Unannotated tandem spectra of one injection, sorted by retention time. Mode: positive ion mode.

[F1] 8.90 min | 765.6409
strong (>30%): 765.644
weak (<5%): 764.016 763.523 763.446 762.534 762.034 761.783 747.022 584.501 488.298 459.341 457.249 365.148 337.118

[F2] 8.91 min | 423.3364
strong (>30%): 423.336
medium (5-30%): 240.926 217.090 180.995 90.980
weak (<5%): 158.971

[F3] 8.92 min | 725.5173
strong (>30%): 725.518 722.621
medium (5-30%): 723.628 723.498 722.491 721.609 447.303
weak (<5%): 722.841 722.408 721.997 679.487 438.298 389.265 117.096

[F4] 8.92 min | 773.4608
strong (>30%): 460.340 459.337
medium (5-30%): 461.344 338.120 337.115

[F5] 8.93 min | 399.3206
strong (>30%): 399.319
medium (5-30%): 397.344
weak (<5%): 383.338 291.279 161.139 159.124 133.105 109.107 95.088

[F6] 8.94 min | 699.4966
strong (>30%): 699.499
medium (5-30%): 697.978 697.483 696.472 459.337 349.193
weak (<5%): 696.978 696.209 460.342 337.120 311.304 261.119 226.958 175.139

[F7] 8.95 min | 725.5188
strong (>30%): 725.518 722.621
medium (5-30%): 723.620 723.528 723.424 722.498 721.616
weak (<5%): 722.986 706.500 525.368 467.315 438.306 409.278 380.253

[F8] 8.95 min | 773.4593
strong (>30%): 460.340 459.338 337.115
medium (5-30%): 771.593 771.536 770.557 770.025 769.786 769.541 758.282 461.344 338.120 226.961
weak (<5%): 771.489

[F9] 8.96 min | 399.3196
strong (>30%): 399.321
medium (5-30%): 383.339
weak (<5%): 365.325 253.208 219.220 175.123 173.136 163.118 151.114 95.089

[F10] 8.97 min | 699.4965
strong (>30%): 699.497
weak (<5%): 697.976 697.483 696.974 696.479 696.405 696.076 349.192 337.113 311.304 261.119 226.956 175.138 117.096

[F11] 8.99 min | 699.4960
strong (>30%): 699.497
weak (<5%): 697.980 697.481 696.482 679.485 563.390 505.357 447.307 401.241 389.261 349.197 311.304 233.183 117.095

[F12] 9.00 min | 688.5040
strong (>30%): 686.972 686.472
medium (5-30%): 686.822 685.955 685.508 621.436 563.385 505.347 447.308 389.261 175.141 144.082 117.094 81.035

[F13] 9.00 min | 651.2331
strong (>30%): 337.114
medium (5-30%): 649.456 338.118
weak (<5%): 648.460

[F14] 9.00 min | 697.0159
strong (>30%): 695.485 694.475 693.477
medium (5-30%): 694.396 693.887 679.474 621.440 563.400 506.361 505.351 447.305 389.262 313.208 117.097

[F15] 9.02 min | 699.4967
strong (>30%): 699.497
weak (<5%): 697.982 697.490 696.976 696.478 696.284 679.481 563.398 505.347 447.305 389.259 175.138 117.095

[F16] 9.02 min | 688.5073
strong (>30%): 686.976 686.476 685.516
medium (5-30%): 688.511 685.002 679.482 621.440 563.386 505.354 447.310 389.263 233.182 175.139 117.095

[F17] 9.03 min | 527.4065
strong (>30%): 527.408
medium (5-30%): 525.431 524.370
weak (<5%): 525.305 524.882 524.455 173.084

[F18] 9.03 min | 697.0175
strong (>30%): 695.477 694.475 693.474 563.389
medium (5-30%): 679.477 664.458 621.436 506.361 505.358 447.308 389.260 349.194 186.128 175.140

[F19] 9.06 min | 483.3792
strong (>30%): 483.378
medium (5-30%): 481.379
weak (<5%): 480.347 300.895 240.923

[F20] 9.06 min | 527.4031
strong (>30%): 527.406
medium (5-30%): 525.425 525.391 525.302 524.875 524.381
weak (<5%): 252.883 184.893 120.992

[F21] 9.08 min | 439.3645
strong (>30%): 439.369
medium (5-30%): 287.245 233.195 149.102
weak (<5%): 437.353 301.227 233.161 207.186 163.118 137.139 133.109 95.087

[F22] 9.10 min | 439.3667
strong (>30%): 439.368
medium (5-30%): 437.246 301.230 287.249 133.104 121.105
weak (<5%): 421.354 233.194 109.104

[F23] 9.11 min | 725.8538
strong (>30%): 725.853 722.620
medium (5-30%): 723.621 723.416 722.495
weak (<5%): 723.527 722.701 599.448 496.352 467.323 447.305 409.282 389.267 175.137

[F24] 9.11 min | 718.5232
strong (>30%): 716.556 716.476 715.547 715.007 714.758 599.445 496.343 447.307 438.303 409.275 389.264 337.114 306.286 117.095

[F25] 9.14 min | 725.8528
strong (>30%): 725.852 722.616
medium (5-30%): 723.622 723.507 723.416 599.445
weak (<5%): 723.565 722.988 722.502 525.364 496.342 467.319 438.301 380.259

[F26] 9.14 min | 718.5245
strong (>30%): 716.553 716.482 715.549 715.008 679.480 599.446 563.394 496.349 467.320 438.301 409.276 337.116 306.288 186.132

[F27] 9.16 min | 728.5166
strong (>30%): 728.519 726.188 725.853 725.517
medium (5-30%): 726.855 726.521 725.257 724.997
weak (<5%): 726.012 725.768 599.444

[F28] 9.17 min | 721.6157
strong (>30%): 721.613
medium (5-30%): 719.419 438.306 409.280
weak (<5%): 719.498 718.490 679.476 525.365 496.345 467.824 467.326 389.263 175.140 117.095

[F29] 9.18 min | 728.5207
strong (>30%): 728.519 726.188 725.853 725.516
medium (5-30%): 726.859 726.522 725.260 724.994
weak (<5%): 725.995 725.772 599.446

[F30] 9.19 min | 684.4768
strong (>30%): 684.475
medium (5-30%): 682.477 681.966 681.567 681.464 680.964 666.725 367.156 366.152
weak (<5%): 682.969 682.653 661.477 365.150 337.117

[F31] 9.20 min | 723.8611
strong (>30%): 721.615
medium (5-30%): 721.517
weak (<5%): 599.446 563.392 505.348 447.304

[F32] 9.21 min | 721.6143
strong (>30%): 721.617
medium (5-30%): 719.501 438.304
weak (<5%): 718.578 718.503 621.439 525.366 505.348 496.346 467.325 447.308 409.782 389.260 380.256

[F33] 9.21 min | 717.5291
strong (>30%): 715.547 715.004 714.756 714.500 714.257 713.999 447.306 389.264 306.290
medium (5-30%): 505.352 467.324 438.300 175.139 117.095

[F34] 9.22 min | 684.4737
strong (>30%): 684.477 680.964
medium (5-30%): 682.478 681.961 681.469 666.975 666.724 366.152 365.149 337.114
weak (<5%): 682.972 667.237 409.276 117.096

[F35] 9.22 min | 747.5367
strong (>30%): 745.564 726.527 726.187 725.857 725.520 447.309
medium (5-30%): 744.540 563.390 505.348 448.311 389.262 233.180 175.140 117.097

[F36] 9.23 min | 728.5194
strong (>30%): 728.520 725.855
medium (5-30%): 726.857 726.523 726.189 725.519 337.116
weak (<5%): 726.011 725.764 725.259 725.006 447.308 338.118 117.095

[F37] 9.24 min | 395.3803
strong (>30%): 395.381 159.122 147.122 145.106 133.106 131.091
medium (5-30%): 213.171 173.140 161.138 157.110 121.105 105.074 95.089 81.073

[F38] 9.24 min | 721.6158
strong (>30%): 721.617
medium (5-30%): 447.308 389.264
weak (<5%): 719.503 563.398 505.347 496.344 467.325 438.299 409.281 337.117 186.130 175.141 117.095

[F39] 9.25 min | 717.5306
strong (>30%): 715.548 715.002 714.750 714.502 714.253 714.002 447.304 389.260
medium (5-30%): 679.478 563.393 505.353 409.283 306.290 117.095

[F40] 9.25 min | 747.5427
strong (>30%): 745.564 726.193 725.855 725.519
medium (5-30%): 745.510 744.527 737.533 726.526 563.395 447.309 389.263 233.183 175.140 117.094

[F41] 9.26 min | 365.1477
strong (>30%): 365.148 90.980
medium (5-30%): 243.106 226.958 158.971
weak (<5%): 363.392 363.216 363.184

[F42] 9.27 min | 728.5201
strong (>30%): 728.519 726.189 725.854 725.519
medium (5-30%): 726.858 726.523 337.115
weak (<5%): 726.009 725.766 725.263 725.002 338.118

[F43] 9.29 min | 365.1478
strong (>30%): 365.148 90.981
medium (5-30%): 300.894 243.111 184.896 158.970
weak (<5%): 161.023 105.035

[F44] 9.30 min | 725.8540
strong (>30%): 725.854 722.620
medium (5-30%): 723.626 723.414
weak (<5%): 723.539 723.490 722.698 722.517 679.480 667.350 467.323 447.309 438.301 337.116

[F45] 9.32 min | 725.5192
strong (>30%): 725.519 722.618
medium (5-30%): 723.623 723.413 721.616
weak (<5%): 723.540 723.502 722.535 667.350 496.346 467.324 447.306 438.300 389.261

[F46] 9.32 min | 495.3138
strong (>30%): 495.316
medium (5-30%): 493.763 493.465 493.398 493.360 492.476 226.960 158.972
weak (<5%): 492.380 400.864

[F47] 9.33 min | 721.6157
strong (>30%): 721.615
weak (<5%): 667.348 525.365 505.348 496.847 496.347 467.822 467.323 447.306 438.803 438.302 409.282 380.258 117.094

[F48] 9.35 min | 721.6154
strong (>30%): 721.616
weak (<5%): 703.246 679.471 525.368 496.846 496.343 467.824 467.328 447.307 438.806 438.302 409.280 389.265 380.259

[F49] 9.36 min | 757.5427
strong (>30%): 757.542
medium (5-30%): 754.526
weak (<5%): 756.007 755.582 755.533 755.453 755.266 754.282 754.009 725.503 311.306 283.273 184.080 175.140

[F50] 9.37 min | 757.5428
strong (>30%): 757.541
weak (<5%): 755.577 755.527 754.527 754.250 754.011 737.521 728.523 621.441 505.354 447.305 283.275 208.007 184.079

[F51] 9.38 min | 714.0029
strong (>30%): 713.998
medium (5-30%): 711.514 710.491 692.680 409.281 306.290
weak (<5%): 710.987 693.680 496.343 467.325 447.305 438.300 399.223 117.095

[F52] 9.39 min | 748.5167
strong (>30%): 726.522 726.188 725.855 725.520
medium (5-30%): 746.556 746.514 745.566 736.517 726.862 713.503 621.435 563.393 389.264 117.095

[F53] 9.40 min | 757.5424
strong (>30%): 757.542
weak (<5%): 755.577 755.523 754.535 621.434 505.348 447.309 389.263 184.080 117.094

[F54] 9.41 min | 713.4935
strong (>30%): 713.498
medium (5-30%): 711.548 711.490 711.086 710.988 710.687 710.498 710.441 496.349 438.304 311.309 280.271 262.263 117.097

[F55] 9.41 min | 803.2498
strong (>30%): 803.247
medium (5-30%): 801.574 800.607 799.605 784.049
weak (<5%): 800.235 799.884 799.558 787.344 784.545 784.295 783.808 783.546 496.341

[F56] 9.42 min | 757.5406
strong (>30%): 757.542
weak (<5%): 755.576 755.524 754.521 621.437 563.393 505.349 447.306 389.263 175.141 117.095

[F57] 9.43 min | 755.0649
strong (>30%): 753.559 752.527 752.110 751.535 751.274 736.270 736.019 621.434 563.391 505.350 447.306 389.264 175.139 117.095

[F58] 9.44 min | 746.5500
strong (>30%): 726.520 726.188 725.855 725.519
medium (5-30%): 744.868 744.519 743.525 743.110 726.859 563.391 505.349 447.307 389.262 117.094

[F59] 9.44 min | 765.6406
strong (>30%): 765.643
medium (5-30%): 762.536 762.284 762.033 761.779 747.523 747.274 337.114
weak (<5%): 763.547 763.502 762.621 747.771 747.023 338.120

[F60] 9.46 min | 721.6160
strong (>30%): 721.616
weak (<5%): 719.894 719.508 703.495 703.248 525.371 496.344 467.321 447.306 438.803 438.302 409.280 380.258 117.096

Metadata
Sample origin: Homo sapiens
Instrument: impact
Material: feces
Method: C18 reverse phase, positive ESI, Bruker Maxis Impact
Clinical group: type 1 diabetes
Extract: methanol-water (1:1)
Dataset: SEED Grants - - Fecal
MassIVE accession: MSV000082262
